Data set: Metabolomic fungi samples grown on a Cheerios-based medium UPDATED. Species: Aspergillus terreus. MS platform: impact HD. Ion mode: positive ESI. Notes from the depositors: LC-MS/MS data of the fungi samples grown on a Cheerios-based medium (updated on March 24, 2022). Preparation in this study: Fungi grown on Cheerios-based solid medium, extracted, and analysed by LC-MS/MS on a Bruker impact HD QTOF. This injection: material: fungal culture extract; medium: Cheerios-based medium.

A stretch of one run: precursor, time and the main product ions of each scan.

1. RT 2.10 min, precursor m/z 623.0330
125.9898|52
246.9214|63
269.9370|64
287.9466|58
289.9458|65
309.9538|54
329.9587|87
331.9564|56
333.9534|52
353.9567|45
393.9682|162
413.9758|132
415.9738|85
455.9838|103
475.9933|128
477.9886|272
478.9833|77
539.9328|43
540.0053|831
541.0070|122
558.0190|261
559.0111|55
623.0301|999

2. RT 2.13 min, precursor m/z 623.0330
245.0759|48
267.9380|74
269.9402|53
274.9328|43
289.9394|41
291.9413|50
331.9523|118
351.9594|99
353.9532|54
373.9545|59
393.9749|165
395.9651|53
413.9735|77
415.9703|206
455.9859|139
457.9906|77
475.9947|133
477.9860|309
540.0045|835
541.0087|126
558.0145|323
560.0175|41
623.0332|999

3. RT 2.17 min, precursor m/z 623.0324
245.9292|39
270.9838|41
289.9438|67
329.9584|65
331.9483|41
351.9589|80
353.9520|62
370.9575|41
373.9655|61
393.9702|196
413.9760|143
415.9735|114
455.9865|156
457.9843|51
475.9928|149
477.9902|261
478.9833|45
496.0006|40
540.0060|793
541.0129|91
558.0168|304
559.0136|43
623.0302|999

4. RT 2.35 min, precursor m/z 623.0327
206.9649|40
268.9206|45
289.9400|111
331.9479|75
334.9283|38
351.9557|99
393.9676|259
413.9776|165
415.9706|171
455.9877|250
457.9862|95
475.9912|154
476.9969|62
477.9878|394
495.9946|44
519.9983|44
540.0049|941
541.0158|60
542.0233|41
558.0161|320
602.0179|88
623.0316|999

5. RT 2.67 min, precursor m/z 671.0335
137.0220|213
236.9449|71
252.9445|66
316.9772|67
318.9963|66
331.0395|71
334.9852|85
345.9749|56
360.9835|60
361.9732|121
362.9783|347
363.9825|106
364.9940|106
367.0788|112
378.9940|60
379.9787|167
380.9900|999
381.9958|249
399.0012|147
401.0046|56
417.9585|77
453.9955|68
489.0135|105
498.9906|67
499.9900|65
526.9966|76
542.9843|94
543.9901|239
545.0029|111
561.0014|67
563.0284|74
607.0269|73
609.0325|81
625.0211|61
653.0290|146
671.0328|389

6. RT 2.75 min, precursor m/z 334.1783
92.0276|38
115.0389|61
119.0860|32
120.0563|999
121.0611|69
122.0529|278
123.0554|47
123.0802|61
123.1150|147
146.0722|45
148.0658|49
149.0574|81
153.0900|42
247.1433|35

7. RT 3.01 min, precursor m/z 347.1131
109.0648|115
123.0786|136
137.0568|95
149.0216|81
165.0894|82
177.0165|97
187.0737|227
188.0773|77
191.0672|124
197.0764|124
199.0716|114
217.0887|95
219.0300|88
227.0770|76
237.0579|86
242.0820|77
245.0816|129
245.1156|115
247.0210|113
248.0348|79
254.0553|89
255.0644|154
255.1029|78
256.0751|124
265.0899|99
273.0765|999
273.1158|130
274.0792|209
275.0222|84
281.0414|100
284.0828|82
285.0950|338
291.0867|373
329.1042|175
340.9964|108
345.1137|76

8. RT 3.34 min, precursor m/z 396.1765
86.0955|54
154.0495|110
164.0682|53
178.0488|86
192.0646|426
193.0705|34
220.0598|999
221.0648|105
222.0734|32
237.0851|47

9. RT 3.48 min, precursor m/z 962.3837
199.0866|45
211.0862|949
212.0884|145
228.0767|456
229.0802|52
240.0749|47
438.1567|999
439.1597|287
440.1632|58
456.1674|126
457.1684|49

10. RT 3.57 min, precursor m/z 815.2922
211.0860|659
212.0889|92
230.0920|514
231.0953|75
422.1611|64
440.1725|999
441.1755|280
442.1787|42
458.1840|36

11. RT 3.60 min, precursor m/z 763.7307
211.0856|351
212.0871|37
230.0919|230
297.0759|54
325.0693|33
357.0944|39
422.1604|50
440.1716|999
441.1740|242
442.1812|41

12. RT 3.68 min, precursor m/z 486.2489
120.0432|39
183.0907|172
211.0860|999
212.0889|121
228.0763|85
229.0607|43
242.0918|332
243.0952|40
254.0921|201
260.1024|46
282.1240|43
452.1717|70
470.1832|40

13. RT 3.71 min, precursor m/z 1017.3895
211.0858|185
242.0913|225
243.0930|32
254.0915|123
260.1036|102
452.1716|435
453.1735|111
470.1828|999
471.1860|266
472.1896|51

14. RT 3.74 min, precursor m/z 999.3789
211.0856|95
242.0914|398
243.0942|56
254.0914|185
255.0958|30
452.1716|999
453.1746|295
454.1779|45
470.1827|39

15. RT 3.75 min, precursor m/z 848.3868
123.0794|78
185.1308|81
203.1416|85
207.0640|449
211.0850|343
242.0925|675
243.0976|143
251.0909|79
254.0912|406
329.1647|78
343.1906|158
349.1624|111
357.1371|77
361.2021|326
383.1821|301
384.1801|85
385.1851|94
387.0977|76
387.1612|114
387.1943|82
391.1888|184
409.2011|398
410.2051|94
427.2126|779
428.2179|171
445.2219|262
446.2350|76
452.1713|999
453.1743|285
454.1768|104
463.2352|435
464.2332|119
485.2152|157
494.2506|512
495.2549|124
508.2328|97

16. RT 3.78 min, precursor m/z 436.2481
130.0638|45
134.0588|140
146.0589|71
149.0937|42
155.0591|214
156.0644|63
157.0737|45
161.0704|74
165.0770|55
166.0852|134
173.0701|74
182.0465|67
183.0543|999
184.0578|177
185.0674|37
189.0645|37
192.0639|168
199.0498|117
200.0560|46
241.1324|61
349.1414|35
365.1372|95
366.1395|48

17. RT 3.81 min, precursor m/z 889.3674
211.0856|364
212.0894|42
242.0916|953
243.0947|154
254.0919|338
255.0946|50
434.1614|40
450.2255|32
452.1718|999
453.1752|300
454.1769|43

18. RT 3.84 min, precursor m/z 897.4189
192.0633|200
211.0860|999
212.0902|162
228.0761|430
229.0770|42
230.0906|61
242.0905|346
243.0942|69
244.1082|121
254.0930|118
255.1136|36
339.1007|48
355.0913|271
356.0939|78
359.1493|204
392.2249|87
405.1842|60
410.2220|37
415.1665|46
424.1639|200
425.1656|69
438.1553|660
439.1590|255
440.1638|69
450.2236|258
451.2265|76
452.1690|345
453.1763|117
454.1879|211
455.1913|61
471.2279|57
474.2513|57
492.2327|62
493.2418|37
494.2479|108
495.2520|70

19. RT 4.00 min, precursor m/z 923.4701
123.0792|51
210.0755|51
225.0647|37
242.1015|56
247.1471|63
255.1372|60
264.1379|205
265.1445|98
290.1541|34
318.1852|225
319.1873|47
320.1996|41
331.2056|34
332.2018|49
336.1961|33
356.2007|452
357.2043|129
374.2118|999
375.2152|274
376.2180|41
392.2221|522
393.2246|131
410.2329|202
411.2359|55
428.2436|38

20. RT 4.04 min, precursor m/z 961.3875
210.0753|999
211.0783|120
225.0650|529
226.0683|69
242.1019|916
243.1049|119
492.2355|37
493.2393|33

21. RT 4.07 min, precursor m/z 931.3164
210.0758|310
211.0853|165
223.0871|43
225.0653|163
242.0936|999
243.0956|132
254.0923|114
414.2437|39
432.2531|39
452.1728|414
453.1737|121
459.2027|92
460.2058|30
470.1835|98
471.1879|32

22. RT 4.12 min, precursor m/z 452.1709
91.0530|38
119.0835|66
120.0792|89
121.0641|45
133.0996|58
145.0992|176
173.0954|146
174.0936|46
183.0913|246
195.1168|31
211.0857|999
212.0897|162
214.0980|73
242.0914|931
243.0955|130
254.0911|295
255.0960|54
266.1529|93
280.1695|94
292.1679|356
293.1721|68
322.2181|89
349.0661|82
350.2119|152
351.2131|35
381.0971|106
399.1060|32
400.2255|39
414.2422|41
418.2373|113
419.2425|35
436.2474|45
452.1704|47

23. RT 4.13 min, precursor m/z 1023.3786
211.0859|122
242.0916|392
243.0946|59
254.0913|147
255.1709|39
369.1353|110
370.1377|34
371.1495|32
387.1443|210
388.1475|52
439.2144|39
452.1721|611
453.1747|160
457.2226|54
470.1828|618
471.1855|192
472.1866|38
498.2137|59
512.1930|999
513.1962|307
514.1997|46

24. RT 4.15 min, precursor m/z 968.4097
130.0639|132
144.0799|67
198.1268|802
199.1301|101
240.0760|114
240.1368|57
242.0912|290
243.0956|49
254.0905|43
255.1695|86
260.1013|47
369.1340|56
370.1389|52
371.1497|999
372.1522|283
383.1512|417
384.1535|90
387.1449|56
389.1607|422
390.1647|100
401.1596|227
402.1633|54
439.2126|867
440.2143|214
441.2161|42
452.1714|112
457.2228|603
458.2267|171
470.1824|268
471.1862|58
474.2257|112
475.2211|50
478.2574|41
512.1926|421
513.1964|145
518.2133|58

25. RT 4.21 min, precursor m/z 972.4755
240.1376|999
241.1390|199
242.1011|107
251.0893|156
266.1519|138
292.1691|197
404.2573|302
405.2589|119
416.2177|180
430.2370|186
434.2339|251
435.2333|164
441.2278|168
448.2485|753
449.2504|236
449.3302|130
457.2206|102
459.2414|112
474.2273|472
475.2307|105
476.2431|358
477.2352|163
478.2526|320
479.1691|195
479.2537|121
480.2375|398
481.2171|122
488.2414|947
489.2437|375
490.2495|173
499.2323|336
502.2178|257
503.2286|111
504.2370|149
518.2112|346
519.2186|138

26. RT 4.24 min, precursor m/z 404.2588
91.0541|72
109.0642|86
117.0674|132
119.0871|77
123.0791|191
131.0819|90
134.0586|673
135.0619|108
135.0789|110
137.0973|66
141.0677|73
143.0863|117
145.0999|76
146.0590|731
147.0627|66
148.0738|86
158.0588|137
161.0699|311
161.0947|87
172.0707|65
186.0552|96
191.0683|86
198.0536|182
201.0658|144
212.0685|510
214.1230|113
233.0847|126
336.1334|228
343.1024|101
344.1118|185
345.1800|69
348.1330|131
371.1009|563
372.1062|999
373.1081|219
387.1266|146

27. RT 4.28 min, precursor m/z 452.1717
120.0796|146
130.0637|92
132.0439|157
144.0437|167
145.0986|96
154.0635|102
158.0592|154
170.0582|92
171.1155|112
175.1103|98
182.0593|237
183.0906|285
210.0540|194
211.0853|999
212.0888|155
242.0920|833
243.0954|102
250.0837|101
253.1942|280
254.0919|295
254.1982|159
266.1570|97
271.2045|232
287.1176|93
313.0956|285
339.1146|101
341.0921|778
342.0951|131
367.1097|103
369.0860|90
379.1424|112
387.0981|203
407.1378|142
416.2554|78
435.1334|104
437.1911|78

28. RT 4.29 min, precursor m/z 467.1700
109.1002|39
210.0766|64
225.0625|48
242.0908|42
279.0274|45
281.0441|999
282.0472|186
297.0389|378
298.0428|63
299.0515|39
307.0226|58
325.0342|329
326.0377|56
343.0445|144
344.0491|36

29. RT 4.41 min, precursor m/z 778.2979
240.1370|35
251.0907|30
474.2264|139
475.2303|51
494.1823|238
495.1870|96
518.2156|174
519.2166|50
537.2025|999
538.2071|335
539.2084|71
778.2991|419

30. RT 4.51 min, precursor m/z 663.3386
86.0957|508
87.0982|43
114.0894|113
123.0403|34
142.0842|170
171.0912|36
207.1005|65
211.0855|49
233.0805|173
251.0908|116
255.1697|999
256.1734|135
272.1744|41
348.1196|37
374.1375|83
391.1674|112
392.1624|38
409.1753|248
410.1781|54

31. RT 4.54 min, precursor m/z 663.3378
72.0811|45
86.0951|511
87.0985|49
114.0905|189
123.0401|38
123.1157|51
137.0550|34
142.0856|131
143.0848|32
164.0799|33
207.0663|32
211.0935|60
233.0796|178
246.1252|38
251.0902|207
255.1695|999
256.1702|159
271.1199|42
272.1763|76
273.1794|45
294.2804|100
339.0537|49
366.1427|32
374.1392|76
391.1656|155
392.1577|64
408.1666|61
409.1777|267
410.1820|89
437.1940|119
441.0594|45
459.0714|111
483.0769|59
501.0858|103
502.0823|39
625.2168|38

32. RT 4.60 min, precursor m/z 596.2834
130.0646|72
216.0775|71
233.0805|876
234.0837|105
251.0912|999
252.0960|102
345.1349|169
346.1387|41
520.2662|58

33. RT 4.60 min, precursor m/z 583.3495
99.0423|65
123.0396|80
123.0795|85
127.0380|564
137.0588|60
143.1179|58
148.0747|250
171.1126|203
171.1533|52
179.0682|68
195.0998|85
198.1280|87
209.0796|91
223.0910|84
233.0802|143
251.0913|121
253.1035|102
267.1203|56
286.1803|999
287.1816|155
288.1920|58
295.1135|56
323.1469|53
339.2061|269
340.2155|58
357.2160|147
358.2265|55
367.1991|230
368.2078|92
385.2202|67
385.2521|113
386.2535|78
411.2623|58
466.2726|269
467.2731|77
484.2808|83

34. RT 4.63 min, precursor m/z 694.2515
199.0835|34
207.0998|33
211.0857|999
212.0900|169
215.0674|45
216.0760|614
217.0794|77
233.0805|372
234.0863|48
251.0909|667
252.0930|83
408.1466|162
409.1502|34
426.1565|745
427.1612|204
430.1984|49
676.2443|49

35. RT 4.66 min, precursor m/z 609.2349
130.0636|190
228.0765|497
229.0796|73
230.0917|398
231.0944|56
233.0805|999
234.0831|146
251.0912|853
252.0945|117
359.1501|456
360.1524|91
607.3464|59

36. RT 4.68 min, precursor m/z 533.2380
149.0582|36
177.0540|84
195.0642|40
205.1214|49
207.0643|734
208.0678|87
221.0443|56
223.0595|123
245.0802|999
246.0831|142
287.0903|60
313.1428|41
323.1270|161
324.1323|37
325.1424|38
327.1227|39
337.1430|68
350.1503|45
353.1384|35
355.1178|38
357.1334|444
358.1358|94
363.1590|92
365.1373|46
371.1483|46
375.1449|44
377.1747|38
381.1708|59
395.1862|69
397.1643|237
398.1675|61
405.1689|63
411.1795|82
423.1808|117
424.1844|38
441.1910|59

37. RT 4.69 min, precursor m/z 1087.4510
245.0805|98
423.1808|59
441.1912|35
455.2062|75
456.2085|34
473.2176|160
474.2200|47
495.1988|999
496.2022|280
497.2043|51
513.2096|55
555.2214|156
556.2242|52

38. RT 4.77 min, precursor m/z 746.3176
233.0804|575
234.0842|75
240.1373|90
251.0906|999
252.0936|137

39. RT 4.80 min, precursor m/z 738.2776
211.0860|999
212.0885|147
228.0760|787
229.0793|106
233.0800|555
234.0833|76
240.0762|78
251.0910|850
252.0942|107
420.1452|48
438.1566|718
439.1590|194
440.1620|33

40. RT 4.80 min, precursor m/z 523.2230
158.0593|95
169.0864|45
170.0601|74
170.0954|275
171.0983|39
184.1111|999
185.1149|155
212.1068|824
213.1096|146
214.0493|64
226.0483|36
242.0444|159
270.0383|76
282.0403|36
